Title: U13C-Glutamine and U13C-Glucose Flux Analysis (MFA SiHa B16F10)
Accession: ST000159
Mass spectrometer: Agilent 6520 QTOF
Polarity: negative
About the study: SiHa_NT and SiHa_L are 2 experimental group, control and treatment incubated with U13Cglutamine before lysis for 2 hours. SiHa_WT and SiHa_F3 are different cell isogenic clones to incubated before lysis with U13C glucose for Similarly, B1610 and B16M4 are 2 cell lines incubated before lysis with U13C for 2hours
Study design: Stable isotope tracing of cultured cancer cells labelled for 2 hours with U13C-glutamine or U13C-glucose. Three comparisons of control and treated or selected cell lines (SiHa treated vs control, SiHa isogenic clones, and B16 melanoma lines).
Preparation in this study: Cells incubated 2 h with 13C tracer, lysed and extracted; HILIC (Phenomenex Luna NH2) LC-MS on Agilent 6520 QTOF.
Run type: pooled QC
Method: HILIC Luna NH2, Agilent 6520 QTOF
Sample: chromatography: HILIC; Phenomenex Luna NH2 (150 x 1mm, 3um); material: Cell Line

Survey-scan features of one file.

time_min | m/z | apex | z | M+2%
1.90 | 249.039 | 4.2e3 | - | -
1.94 | 208.937 | 4.8e3 | - | -
1.95 | 247.044 | 9.9e3 | 1 | 41
1.95 | 193.057 | 4.6e3 | - | -
2.22 | 242.177 | 8.7e3 | - | -
2.25 | 186.974 | 5.7e3 | - | -
2.27 | 445.187 | 2.4e4 | 1 | 7
2.29 | 473.220 | 1.5e4 | 1 | -
2.29 | 157.124 | 7.2e3 | - | -
2.32 | 205.160 | 9.1e3 | 1 | -
2.44 | 336.326 | 7.2e3 | 1 | -
2.47 | 599.232 | 4.1e3 | - | -
2.49 | 701.590 | 4.8e3 | 1 | 29
2.50 | 641.572 | 7.0e3 | 1 | 25
2.50 | 239.060 | 5.3e3 | - | -
2.52 | 405.156 | 1.5e4 | 1 | 14
2.52 | 211.079 | 9.5e3 | - | -
2.52 | 223.042 | 5.7e3 | - | -
2.54 | 93.035 | 4.7e3 | - | -
2.55 | 271.100 | 1.4e4 | 1 | 8
2.55 | 966.998 | 5.6e3 | - | -
2.55 | 233.154 | 4.9e3 | 1 | -
2.55 | 331.267 | 4.3e3 | 1 | -
2.59 | 552.335 | 5.0e3 | 1 | -
2.60 | 580.361 | 1.8e4 | 1 | -
2.60 | 391.288 | 1.1e4 | 1 | 16
2.62 | 996.011 | 1.0e4 | - | -
2.62 | 264.160 | 8.3e3 | - | -
2.62 | 566.358 | 4.9e3 | - | -
2.62 | 569.360 | 4.4e3 | - | -
2.64 | 554.345 | 3.6e4 | 1 | -
2.65 | 582.375 | 3.3e4 | 1 | 24
2.65 | 556.332 | 8.5e3 | 1 | 27
2.65 | 480.310 | 5.0e3 | 1 | 11
2.67 | 568.362 | 5.4e3 | - | -
2.67 | 540.341 | 4.1e3 | 1 | 27
2.74 | 388.155 | 1.9e4 | 1 | -
2.82 | 477.325 | 4.5e3 | - | -
2.85 | 285.043 | 4.5e3 | - | -
2.89 | 283.030 | 9.7e3 | - | -
2.90 | 361.007 | 4.3e3 | - | -
2.92 | 215.033 | 1.8e4 | 1 | 37
2.95 | 223.050 | 6.6e3 | - | -
2.97 | 733.549 | 1.2e4 | 1 | 36
3.00 | 865.502 | 8.3e3 | 1 | -
3.02 | 473.282 | 1.2e4 | 1 | -
3.04 | 867.515 | 4.7e3 | 1 | -
3.05 | 759.564 | 1.5e4 | 1 | -
3.07 | 421.226 | 9.6e4 | 1 | 8
3.07 | 337.206 | 5.1e3 | 1 | -
3.07 | 307.195 | 4.9e3 | 1 | -
3.10 | 337.204 | 4.8e3 | 1 | -
3.14 | 465.304 | 3.7e4 | 1 | 11
3.15 | 819.518 | 2.6e4 | 1 | -
3.15 | 221.053 | 1.7e4 | - | -
3.15 | 293.179 | 1.6e4 | 1 | -
3.19 | 747.553 | 6.8e3 | - | -
3.19 | 462.299 | 4.7e3 | - | -
3.20 | 821.530 | 1.1e4 | - | -
3.20 | 480.308 | 9.9e3 | 1 | -
3.20 | 464.299 | 6.8e3 | - | -
3.20 | 353.201 | 5.3e3 | 1 | -
3.20 | 793.502 | 5.1e3 | - | -
3.22 | 743.487 | 4.1e3 | 1 | -
3.24 | 309.174 | 8.6e3 | 1 | -
3.25 | 478.293 | 1.2e4 | 1 | -
3.25 | 436.281 | 8.2e3 | - | -
3.25 | 500.278 | 6.4e3 | 1 | -
3.25 | 822.533 | 5.8e3 | 1 | -
3.27 | 279.163 | 5.1e3 | - | -
3.29 | 265.148 | 3.3e4 | 1 | 6
3.29 | 339.199 | 1.6e4 | 1 | 8
3.29 | 795.517 | 5.8e3 | - | -
3.29 | 452.277 | 5.4e3 | 1 | -
3.34 | 745.502 | 4.2e4 | 1 | -
3.34 | 771.518 | 2.4e4 | 1 | -
3.34 | 798.534 | 6.3e3 | - | -
3.35 | 325.184 | 4.2e4 | 1 | 7
3.39 | 797.532 | 1.2e4 | - | -
3.39 | 760.521 | 4.2e3 | - | -
3.40 | 311.168 | 3.6e4 | - | -
3.47 | 297.153 | 1.4e4 | 1 | -
3.47 | 237.116 | 4.4e3 | - | -
3.47 | 616.470 | 4.3e3 | - | -
3.49 | 763.565 | 1.1e4 | - | -
3.54 | 773.534 | 1.7e5 | 1 | 17
3.54 | 761.579 | 3.4e4 | - | -
3.54 | 762.571 | 1.9e4 | - | -
3.54 | 764.555 | 4.8e3 | 1 | -
3.60 | 799.548 | 1.5e4 | 1 | -
3.60 | 719.486 | 1.4e4 | 1 | -
3.65 | 209.085 | 1.4e4 | 1 | -
3.67 | 788.545 | 9.3e3 | 1 | -
3.70 | 832.650 | 5.7e3 | - | -
3.74 | 311.294 | 4.3e3 | - | -
3.75 | 329.248 | 7.3e3 | 1 | -
3.75 | 308.190 | 4.4e3 | - | -
3.79 | 367.105 | 6.7e4 | - | -
3.79 | 366.109 | 1.6e4 | - | -
3.79 | 327.234 | 1.3e4 | 1 | -
3.79 | 309.279 | 5.3e3 | - | -
3.80 | 305.248 | 5.1e3 | 1 | -
3.82 | 469.346 | 1.1e4 | - | -
3.82 | 779.553 | 5.7e3 | - | -
3.82 | 736.507 | 4.9e3 | - | -
3.84 | 461.310 | 5.1e3 | - | -
3.85 | 283.264 | 2.0e5 | 1 | 3
3.85 | 303.233 | 7.5e3 | 1 | -
3.87 | 379.247 | 6.9e3 | 1 | -
3.89 | 747.518 | 7.8e4 | 1 | 17
3.89 | 281.249 | 7.6e4 | 1 | -
3.90 | 753.537 | 1.6e4 | 1 | 32
3.90 | 368.114 | 1.4e4 | - | -
3.90 | 463.327 | 9.9e3 | 1 | 26
3.90 | 269.248 | 8.5e3 | 1 | -
3.90 | 721.500 | 7.0e3 | - | -
3.92 | 750.528 | 2.0e4 | 1 | -
3.92 | 776.549 | 1.7e4 | 1 | -
3.92 | 279.233 | 8.6e3 | 1 | -
3.92 | 304.051 | 6.0e3 | - | -
3.94 | 762.536 | 6.6e3 | - | -
3.94 | 283.160 | 4.7e3 | 1 | -
3.94 | 132.092 | 4.2e3 | - | -
3.95 | 187.007 | 1.0e4 | - | -
3.95 | 467.323 | 8.5e3 | - | -
3.95 | 801.561 | 8.0e3 | 1 | -
3.97 | 351.220 | 7.8e3 | - | -
4.00 | 255.233 | 2.5e5 | 1 | 3
4.00 | 315.167 | 1.1e4 | - | -
4.00 | 435.296 | 1.1e4 | 1 | -
4.02 | 441.316 | 1.0e4 | - | -
4.04 | 373.125 | 1.0e5 | - | -
4.05 | 253.217 | 2.1e4 | 1 | -
4.09 | 561.178 | 5.2e3 | - | -
4.10 | 310.150 | 1.8e5 | 1 | -
4.10 | 372.128 | 2.9e4 | - | -
4.10 | 118.041 | 1.5e4 | - | -
4.10 | 312.163 | 1.4e4 | - | -
4.12 | 378.147 | 1.4e4 | - | -
4.12 | 241.217 | 9.4e3 | - | -
4.12 | 762.519 | 8.2e3 | - | -
4.12 | 567.197 | 4.3e3 | - | -
4.14 | 316.170 | 1.8e5 | 1 | 3
4.14 | 71.015 | 5.8e3 | - | -
4.14 | 297.244 | 5.4e3 | - | -
4.14 | 371.133 | 4.9e3 | - | -
4.15 | 130.088 | 5.7e5 | - | -
4.15 | 375.140 | 2.5e4 | - | -
4.15 | 74.025 | 5.3e3 | - | -
4.17 | 379.145 | 3.8e4 | - | -
4.17 | 369.120 | 2.7e4 | 1 | -
4.17 | 374.136 | 1.4e4 | - | -
4.17 | 342.159 | 9.7e3 | - | -
4.17 | 559.208 | 8.9e3 | - | -
4.17 | 105.038 | 5.9e3 | - | -
4.17 | 187.090 | 5.7e3 | - | -
4.19 | 185.076 | 9.2e4 | - | -
4.19 | 89.026 | 2.9e4 | - | -
4.19 | 227.202 | 1.8e4 | 1 | 8
4.19 | 123.048 | 1.5e4 | - | -
4.19 | 113.025 | 1.2e4 | 1 | -
4.19 | 553.189 | 9.0e3 | - | -
4.19 | 289.053 | 8.5e3 | - | -
4.20 | 131.090 | 3.9e4 | - | -
4.20 | 119.036 | 2.3e4 | - | -
4.20 | 61.022 | 1.3e4 | - | -
4.20 | 167.065 | 1.0e4 | - | -
4.20 | 881.519 | 5.6e3 | - | -
4.22 | 181.071 | 4.8e4 | - | -
4.22 | 509.288 | 1.1e4 | - | -
4.22 | 101.025 | 5.7e3 | - | -
4.24 | 92.035 | 2.9e4 | - | -
4.24 | 161.045 | 1.2e4 | 1 | -
4.25 | 720.496 | 9.9e3 | - | -
4.25 | 184.073 | 6.0e3 | - | -
4.25 | 143.035 | 5.8e3 | - | -
4.27 | 59.015 | 1.5e4 | - | -
4.27 | 149.053 | 7.6e3 | - | -
4.30 | 883.534 | 3.4e4 | 1 | -
4.30 | 297.139 | 1.3e4 | - | -
4.30 | 298.148 | 6.8e3 | - | -
4.32 | 857.518 | 1.7e4 | 1 | -
4.32 | 909.550 | 8.2e3 | 1 | -
4.32 | 353.049 | 7.5e3 | - | -
4.35 | 302.155 | 8.7e4 | 1 | -
4.40 | 833.518 | 2.4e4 | 1 | -
4.40 | 269.213 | 6.9e3 | - | -
4.40 | 301.152 | 5.3e3 | - | -
4.42 | 859.533 | 1.5e4 | 1 | -
4.42 | 911.566 | 6.1e3 | 1 | 32
4.45 | 296.135 | 8.8e4 | - | -
4.47 | 886.552 | 3.0e4 | - | -
4.47 | 199.170 | 6.4e3 | - | -
4.50 | 299.258 | 4.5e3 | - | -
4.55 | 807.503 | 5.2e3 | - | -
4.60 | 185.149 | 4.8e3 | - | -
4.62 | 885.549 | 5.2e4 | - | -
4.62 | 309.171 | 6.9e3 | - | -
4.62 | 269.146 | 5.3e3 | - | -
4.67 | 221.048 | 6.0e3 | - | -
4.69 | 293.176 | 6.2e3 | - | -
4.70 | 837.537 | 4.9e3 | - | -
4.82 | 861.552 | 3.4e4 | 1 | -
4.82 | 255.132 | 5.1e3 | 1 | -
4.84 | 405.153 | 1.2e4 | - | -
4.84 | 328.143 | 1.0e4 | - | -
4.84 | 790.557 | 8.7e3 | - | -
4.84 | 118.074 | 4.2e3 | - | -
4.85 | 116.072 | 4.8e5 | - | -
4.85 | 168.066 | 6.5e3 | - | -
4.87 | 465.174 | 4.7e3 | - | -
4.89 | 373.168 | 1.2e4 | - | -
4.89 | 873.616 | 4.1e3 | - | -
4.90 | 117.075 | 3.1e4 | - | -
4.90 | 835.534 | 2.1e4 | 1 | -
4.90 | 847.608 | 4.9e3 | 1 | -
4.92 | 838.543 | 6.7e3 | - | -
4.94 | 406.155 | 4.7e3 | 1 | -
4.94 | 791.561 | 4.3e3 | - | -
5.00 | 816.575 | 8.1e3 | 1 | 34
5.04 | 746.512 | 7.0e3 | - | -
5.05 | 171.138 | 9.1e3 | - | -
5.07 | 221.046 | 5.9e3 | - | -
5.09 | 714.507 | 7.0e3 | - | -
5.12 | 887.565 | 3.4e4 | 1 | -
5.12 | 350.155 | 2.2e4 | 1 | -
5.12 | 764.526 | 6.0e3 | 1 | -
5.15 | 221.052 | 5.8e3 | - | -
5.17 | 376.145 | 8.3e3 | - | -
5.19 | 157.123 | 8.9e4 | - | -
5.20 | 344.135 | 5.2e4 | 1 | -
5.24 | 889.577 | 1.2e4 | - | -
5.24 | 158.126 | 9.6e3 | - | -
5.27 | 164.071 | 3.9e5 | 1 | -
5.27 | 389.163 | 6.1e3 | - | -
5.27 | 334.135 | 6.0e3 | - | -
5.29 | 147.045 | 2.2e4 | - | -
5.29 | 890.580 | 6.3e3 | - | -
5.32 | 221.013 | 4.7e3 | - | -
5.34 | 387.169 | 1.1e4 | - | -
5.34 | 88.041 | 1.1e4 | - | -
5.34 | 390.161 | 6.0e3 | - | -
5.34 | 166.076 | 4.5e3 | - | -
5.39 | 192.050 | 7.8e3 | - | -
5.44 | 383.146 | 2.1e4 | - | -
5.45 | 203.082 | 1.0e5 | 1 | -
5.45 | 865.568 | 7.3e3 | - | -
5.49 | 421.174 | 1.0e4 | - | -
5.50 | 863.565 | 3.2e4 | 1 | -
5.50 | 460.185 | 1.1e4 | - | -
5.54 | 498.288 | 5.6e3 | - | -
5.55 | 384.149 | 4.3e3 | - | -
5.57 | 333.092 | 7.5e3 | - | -
5.57 | 310.131 | 4.4e3 | - | -
5.59 | 866.575 | 7.8e3 | 1 | 38
5.60 | 179.056 | 1.3e5 | 1 | -
5.60 | 148.043 | 6.2e4 | 1 | 6
5.60 | 171.103 | 7.3e3 | 1 | -
5.62 | 328.109 | 1.7e4 | 1 | -
5.62 | 722.512 | 1.6e4 | 1 | -
5.65 | 129.056 | 2.5e4 | - | -
5.65 | 309.115 | 4.4e3 | - | -
5.65 | 229.134 | 4.3e3 | - | -
5.67 | 239.076 | 2.8e4 | - | -
5.69 | 221.016 | 6.4e3 | - | -
5.69 | 359.120 | 4.8e3 | - | -
5.70 | 307.112 | 5.3e4 | 1 | -
5.72 | 966.000 | 1.0e4 | - | -
5.72 | 143.107 | 6.4e3 | - | -
5.72 | 343.091 | 5.7e3 | - | -
5.75 | 749.531 | 7.2e3 | 1 | -
5.80 | 221.013 | 6.6e3 | - | -
5.82 | 748.528 | 1.5e4 | - | -
5.85 | 114.056 | 7.0e3 | - | -
5.99 | 370.107 | 1.1e4 | 1 | 14
6.00 | 61.989 | 6.0e3 | - | -
6.12 | 130.086 | 7.8e3 | - | -
6.52 | 242.080 | 1.6e4 | - | -
6.60 | 318.100 | 7.0e3 | - | -
6.64 | 316.117 | 2.5e4 | - | -
6.64 | 171.006 | 8.2e3 | - | -
6.65 | 792.572 | 4.9e3 | - | -
6.65 | 353.147 | 4.4e3 | - | -
6.74 | 352.084 | 4.8e3 | - | -
6.80 | 599.316 | 4.5e3 | - | -
6.85 | 345.139 | 4.7e3 | - | -
6.90 | 820.581 | 9.3e3 | - | -
6.94 | 130.053 | 6.4e3 | - | -
7.04 | 818.591 | 2.2e4 | 1 | -
7.04 | 821.587 | 5.8e3 | 1 | -
7.04 | 596.525 | 4.6e3 | - | -
7.05 | 572.481 | 5.3e3 | - | -
7.17 | 154.947 | 1.4e4 | - | -
7.24 | 172.957 | 2.1e4 | - | -
7.29 | 371.059 | 1.4e4 | 1 | -
7.29 | 716.523 | 9.6e3 | - | -
7.35 | 285.099 | 8.5e3 | - | -
7.37 | 742.538 | 1.6e4 | 1 | -
7.39 | 717.526 | 4.5e3 | 1 | 19
7.40 | 766.539 | 8.8e3 | 1 | -
7.45 | 211.077 | 4.6e3 | - | -
7.50 | 207.069 | 2.3e4 | - | -
7.54 | 437.169 | 9.6e3 | 1 | -
7.54 | 845.610 | 4.1e3 | - | -
7.62 | 844.606 | 7.5e3 | - | -
7.62 | 832.513 | 5.2e3 | 1 | -
7.64 | 406.155 | 6.2e3 | - | -
7.67 | 806.500 | 4.2e3 | 1 | -
7.69 | 242.175 | 7.7e4 | 1 | 2
7.69 | 392.137 | 9.4e3 | - | -
7.69 | 383.121 | 4.3e3 | 1 | -
7.75 | 808.512 | 6.9e3 | 1 | -
7.75 | 193.054 | 5.1e3 | - | -
7.79 | 834.528 | 2.8e4 | 1 | -
7.82 | 192.065 | 1.7e4 | - | -
7.92 | 193.057 | 5.2e3 | - | -
8.00 | 836.542 | 2.0e4 | 1 | -
8.00 | 811.531 | 5.0e3 | - | -
8.04 | 784.511 | 5.0e3 | - | -
8.05 | 181.068 | 2.7e4 | 1 | -
8.05 | 810.528 | 9.5e3 | - | -
8.05 | 327.062 | 4.4e3 | - | -
8.07 | 176.043 | 8.0e3 | - | -
8.09 | 758.497 | 1.2e4 | 1 | -
8.14 | 180.065 | 2.5e5 | - | -
8.14 | 163.039 | 6.3e3 | - | -
8.15 | 228.159 | 1.0e4 | - | -
8.24 | 193.052 | 4.5e3 | - | -
8.27 | 732.481 | 8.3e3 | 1 | -
8.30 | 787.531 | 2.4e4 | - | -
8.35 | 786.528 | 4.9e4 | - | -
8.37 | 700.526 | 6.2e3 | - | -
8.40 | 812.543 | 1.4e4 | - | -
8.40 | 838.554 | 5.8e3 | - | -
8.40 | 166.015 | 5.6e3 | - | -
8.42 | 126.002 | 1.2e4 | - | -
8.44 | 271.002 | 8.3e3 | - | -
8.44 | 190.052 | 5.0e3 | - | -
8.45 | 124.006 | 2.3e5 | - | -
8.45 | 760.512 | 5.6e4 | 1 | -
8.45 | 249.021 | 1.4e4 | 1 | 13
8.47 | 499.049 | 1.1e4 | 1 | -
8.47 | 813.546 | 7.3e3 | - | -
8.47 | 146.026 | 4.1e3 | - | -
8.52 | 125.007 | 8.1e3 | - | -
8.55 | 178.048 | 1.3e4 | - | -
8.77 | 330.120 | 4.1e3 | - | -
8.85 | 74.023 | 8.7e3 | - | -
8.87 | 118.049 | 6.0e4 | - | -
8.87 | 774.528 | 9.1e3 | - | -
8.87 | 291.112 | 4.2e3 | - | -
8.94 | 775.531 | 4.6e3 | - | -
9.25 | 814.558 | 7.3e3 | 1 | -
9.25 | 791.557 | 4.7e3 | - | -
9.32 | 788.544 | 7.5e4 | - | -
9.39 | 790.553 | 1.1e4 | - | -
9.47 | 789.547 | 3.5e4 | - | -
9.55 | 132.066 | 2.0e4 | - | -
9.55 | 780.566 | 5.0e3 | - | -
9.59 | 145.060 | 3.3e4 | - | -
9.59 | 131.080 | 4.5e3 | - | -
9.60 | 174.086 | 6.1e3 | - | -
9.62 | 150.077 | 2.8e5 | - | -
9.69 | 149.073 | 9.2e3 | - | -
9.70 | 133.050 | 7.1e3 | - | -
9.87 | 325.031 | 5.3e3 | - | -
9.92 | 441.131 | 7.3e3 | 1 | 50
10.02 | 261.055 | 7.4e3 | - | -
10.14 | 957.969 | 6.7e3 | - | -
10.15 | 345.089 | 6.4e3 | - | -
10.15 | 367.242 | 4.2e3 | - | -
10.17 | 247.040 | 2.4e4 | - | -
10.17 | 274.050 | 5.5e3 | 1 | -
10.17 | 221.111 | 5.4e3 | - | -
10.19 | 249.037 | 1.0e4 | - | -
10.19 | 258.920 | 7.6e3 | 1 | 15
10.19 | 208.933 | 4.1e3 | - | -
10.22 | 955.972 | 1.9e4 | 1 | -
10.29 | 202.052 | 4.4e4 | 1 | -
10.29 | 205.062 | 2.8e4 | 1 | -
10.29 | 201.057 | 1.1e4 | - | -
10.29 | 204.066 | 8.2e3 | - | -
10.29 | 216.067 | 6.5e3 | - | -
10.30 | 802.560 | 7.8e3 | 1 | -
10.30 | 186.111 | 6.0e3 | - | -
10.32 | 221.012 | 8.6e3 | - | -
10.32 | 239.069 | 6.0e3 | 1 | -
10.34 | 224.021 | 9.9e3 | 1 | 7
10.34 | 115.021 | 7.6e3 | - | -
10.34 | 207.083 | 5.9e3 | - | -
10.37 | 190.052 | 9.3e4 | 1 | -
10.37 | 187.041 | 8.4e4 | 1 | -
10.37 | 193.061 | 2.6e4 | - | -
10.37 | 186.045 | 2.0e4 | - | -
10.39 | 189.052 | 3.0e4 | - | -
10.39 | 192.063 | 9.9e3 | - | -
10.39 | 270.975 | 7.2e3 | - | -
10.39 | 288.985 | 6.0e3 | 1 | -
10.39 | 181.049 | 5.4e3 | - | -
10.39 | 160.061 | 4.8e3 | - | -
